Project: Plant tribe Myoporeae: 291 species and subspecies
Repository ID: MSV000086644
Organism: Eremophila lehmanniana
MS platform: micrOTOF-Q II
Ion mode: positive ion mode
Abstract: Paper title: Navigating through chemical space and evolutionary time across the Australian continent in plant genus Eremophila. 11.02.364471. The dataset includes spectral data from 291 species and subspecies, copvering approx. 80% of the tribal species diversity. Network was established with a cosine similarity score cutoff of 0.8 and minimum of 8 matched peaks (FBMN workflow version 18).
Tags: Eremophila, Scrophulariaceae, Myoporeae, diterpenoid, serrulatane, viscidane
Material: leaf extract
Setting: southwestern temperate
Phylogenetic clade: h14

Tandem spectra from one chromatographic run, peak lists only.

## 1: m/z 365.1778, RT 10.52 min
Vs (> 70 %): 347.185, 203.071
S (30–70 %): 331.190, 221.079, 219.065, 313.178
M (10–30 %): 348.188, 207.064, 329.171, 181.049

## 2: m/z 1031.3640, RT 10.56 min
Vs (> 70 %): 543.254, 561.268
S (30–70 %): 325.099
M (10–30 %): 562.266, 544.261, 689.296, 569.234, 163.043, 483.245
W (≤ 10 %): 563.266

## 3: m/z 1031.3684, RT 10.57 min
Vs (> 70 %): 543.257, 561.270
S (30–70 %): 325.093, 544.260
M (10–30 %): 562.270, 326.121, 483.254, 163.043
W (≤ 10 %): 705.291, 326.084

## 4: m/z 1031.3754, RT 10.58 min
Vs (> 70 %): 543.261, 561.267
S (30–70 %): 325.093, 544.254
M (10–30 %): 562.276, 163.036, 483.235, 545.264, 707.318
W (≤ 10 %): 326.107

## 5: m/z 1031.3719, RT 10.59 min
Vs (> 70 %): 543.251
S (30–70 %): 561.266
M (10–30 %): 325.094, 562.277, 544.257, 163.039
W (≤ 10 %): 689.330, 309.089, 465.232, 483.245

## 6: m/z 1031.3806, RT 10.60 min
Vs (> 70 %): 543.258
S (30–70 %): 561.271, 325.089, 544.264
M (10–30 %): 562.273, 483.239, 471.168
W (≤ 10 %): 707.339, 484.259, 325.179

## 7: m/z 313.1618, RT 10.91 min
Vs (> 70 %): 282.052
S (30–70 %): 300.062, 254.056
W (≤ 10 %): 283.054, 301.064

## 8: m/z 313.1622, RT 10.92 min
Vs (> 70 %): 282.052
S (30–70 %): 300.064, 254.056
W (≤ 10 %): 283.055, 229.087

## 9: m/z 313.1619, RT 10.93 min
Vs (> 70 %): 282.052
S (30–70 %): 300.062, 254.057
M (10–30 %): 229.086
W (≤ 10 %): 215.070, 185.106, 226.061, 159.082, 283.058, 170.071

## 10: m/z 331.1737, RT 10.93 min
Vs (> 70 %): 229.085
S (30–70 %): 215.069
M (10–30 %): 313.182, 230.083, 185.095, 69.070
W (≤ 10 %): 159.080, 203.070, 243.103, 171.081

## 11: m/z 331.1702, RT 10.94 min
Vs (> 70 %): 229.085
S (30–70 %): 215.070
M (10–30 %): 69.068, 185.097, 230.093, 313.187, 159.079, 109.102, 171.080, 203.066

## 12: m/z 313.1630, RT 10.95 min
Vs (> 70 %): 282.053
S (30–70 %): 229.087, 300.064, 254.059, 215.069
M (10–30 %): 69.068, 170.073, 185.098
W (≤ 10 %): 109.100, 187.073
